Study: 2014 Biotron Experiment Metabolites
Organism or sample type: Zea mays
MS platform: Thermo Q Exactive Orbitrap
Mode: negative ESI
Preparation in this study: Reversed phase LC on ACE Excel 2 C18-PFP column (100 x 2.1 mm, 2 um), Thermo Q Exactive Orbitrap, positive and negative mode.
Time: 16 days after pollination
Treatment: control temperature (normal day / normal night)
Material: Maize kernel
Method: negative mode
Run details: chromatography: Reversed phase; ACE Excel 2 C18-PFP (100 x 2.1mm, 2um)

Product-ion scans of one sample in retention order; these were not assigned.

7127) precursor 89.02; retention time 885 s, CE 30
#m/z (Th),height
59.013,5
71.013,6
89.024,100

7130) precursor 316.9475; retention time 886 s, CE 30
#m/z (Th),height
112.986,100

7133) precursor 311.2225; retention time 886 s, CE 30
#m/z (Th),height
64.913,11
134.048,15
146.961,13
174.956,88
223.207,15
243.197,18
249.223,100
293.214,23
311.222,68

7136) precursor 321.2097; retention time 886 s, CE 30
#m/z (Th),height
96.960,13
154.963,5
219.177,6
235.230,6
321.211,100

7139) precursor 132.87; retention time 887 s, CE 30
#m/z (Th),height
68.995,1
71.013,2
81.047,1
93.078,1
112.985,1
115.004,7
132.868,100

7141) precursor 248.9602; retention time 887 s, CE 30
#m/z (Th),height
112.986,100

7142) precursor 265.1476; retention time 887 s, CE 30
#m/z (Th),height
96.960,21
101.024,3
112.986,11
129.976,3
194.077,15
265.147,100

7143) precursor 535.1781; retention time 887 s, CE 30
#m/z (Th),height
96.975,24
98.972,100
469.168,99
470.168,18
497.516,23

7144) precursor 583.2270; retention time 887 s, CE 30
#m/z (Th),height
60.015,4
112.986,6
279.233,100
280.235,17
342.855,4
447.250,7
458.720,5

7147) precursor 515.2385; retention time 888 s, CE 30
#m/z (Th),height
167.012,7
279.233,100
280.237,9

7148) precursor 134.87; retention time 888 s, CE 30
#m/z (Th),height
92.104,38
115.020,100

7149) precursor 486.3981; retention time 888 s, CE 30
#m/z (Th),height
66.663,23
97.520,26
111.268,25
122.645,27
351.223,100

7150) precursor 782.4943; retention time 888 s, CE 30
#m/z (Th),height
109.932,3
130.912,3
255.232,27
279.233,100
280.238,5
532.616,4
553.082,4
619.416,4

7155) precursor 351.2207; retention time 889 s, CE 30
#m/z (Th),height
96.960,7
351.221,100

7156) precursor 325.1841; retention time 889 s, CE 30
#m/z (Th),height
51.024,1
75.924,1
144.944,1
325.184,100

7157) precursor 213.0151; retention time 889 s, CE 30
#m/z (Th),height
77.997,4
135.180,5
168.990,10
197.992,100
213.016,40

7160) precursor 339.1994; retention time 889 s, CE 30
#m/z (Th),height
85.088,1
171.835,1
183.013,1
300.914,1
339.201,100

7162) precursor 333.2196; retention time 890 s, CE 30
#m/z (Th),height
52.636,19
55.267,18
61.252,18
75.111,18
84.379,20
96.593,19
112.986,100
116.203,20
224.125,19
265.148,81

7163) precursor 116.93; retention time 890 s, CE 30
#m/z (Th),height
56.934,1
59.013,2
65.062,1
71.013,2
73.029,12
89.015,1
99.925,11
116.928,100

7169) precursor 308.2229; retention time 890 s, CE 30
#m/z (Th),height
73.022,7
96.960,10
104.953,52
112.985,11
261.122,9
266.104,8
297.120,7
308.225,100

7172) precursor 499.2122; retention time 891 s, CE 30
#m/z (Th),height
62.031,64
112.985,100
204.066,63
213.081,63
258.107,63
295.227,79
380.280,69

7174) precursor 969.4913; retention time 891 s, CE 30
#m/z (Th),height
78.958,10
85.047,5
112.986,39
152.996,25
241.012,55
255.233,90
279.234,100
391.225,37
477.892,6
511.025,7
553.279,21
571.279,7
833.519,64
834.512,13

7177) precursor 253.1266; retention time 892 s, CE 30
#m/z (Th),height
116.929,4
117.019,3
136.895,3
196.057,6
253.127,100

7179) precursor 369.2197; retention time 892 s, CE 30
#m/z (Th),height
66.390,4
68.218,4
69.386,5
78.959,100
96.969,70
131.222,4
230.704,4
351.290,6

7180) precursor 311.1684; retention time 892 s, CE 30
#m/z (Th),height
174.957,17
174.980,3
243.197,6
305.153,3
311.168,100

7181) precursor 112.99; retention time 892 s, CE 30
#m/z (Th),height
68.995,100
84.990,4

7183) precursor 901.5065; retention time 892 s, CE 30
#m/z (Th),height
78.958,11
112.985,23
152.996,26
223.001,20
241.012,81
255.233,87
256.237,4
259.022,4
279.233,100
280.235,8
297.038,12
315.045,3
391.227,30
553.277,21
554.280,3
571.291,3
577.276,2
833.517,48
834.517,12

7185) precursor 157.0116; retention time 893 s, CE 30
#m/z (Th),height
89.024,100
92.103,3

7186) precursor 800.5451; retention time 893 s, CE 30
#m/z (Th),height
168.043,2
224.071,2
253.217,3
255.233,33
277.217,100
277.247,3
278.221,7
279.234,11
280.236,3

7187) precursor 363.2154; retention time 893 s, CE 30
#m/z (Th),height
59.013,2
68.085,2
82.041,2
98.971,4
166.894,2
255.234,20
295.227,100
296.231,10
317.211,15
323.018,3
